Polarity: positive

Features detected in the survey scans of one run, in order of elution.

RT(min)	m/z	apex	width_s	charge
14.97	662.652	7.9e1	15	-
14.97	575.527	7.4e1	9	-
14.97	554.467	6.7e1	13	-
14.97	421.351	6.3e1	4	-
14.97	354.306	4.6e1	7	-
14.97	419.343	4.5e1	27	-
14.97	597.616	4.4e1	5	-
14.97	432.359	4.2e1	3	-
14.98	642.589	7.2e1	3	-
14.98	658.636	6.2e1	6	-
14.98	651.658	4.6e1	8	-
14.98	570.476	1.7e2	17	-
14.98	456.457	1.5e2	18	-
14.98	540.548	1.2e2	12	-
14.98	664.658	5.7e1	3	-
14.98	654.591	5.3e1	6	-
14.98	401.293	5.0e1	6	-
14.98	241.891	4.9e1	17	-
14.98	183.970	3.7e1	10	-
14.99	442.437	1.2e2	4	-
14.99	547.498	1.0e2	4	-
14.99	636.636	9.6e1	24	1
15.00	509.486	1.4e2	18	-
15.00	644.610	8.6e1	9	-
15.00	471.477	6.7e1	10	-
15.00	624.545	5.8e1	4	-
15.00	617.577	5.2e1	2	-
15.00	174.964	3.9e1	5	-
15.01	462.405	1.2e2	3	-
15.01	615.523	8.9e1	5	-
15.01	658.519	8.5e1	5	-
15.01	445.333	7.3e1	5	-
15.01	635.623	7.0e1	9	-
15.01	485.492	6.0e1	4	-
15.01	459.363	6.0e1	7	-
15.01	668.613	5.2e1	3	-
15.01	649.648	5.1e1	9	-
15.02	479.442	1.5e2	17	-
15.02	484.385	1.3e2	8	-
15.02	453.422	1.2e2	11	-
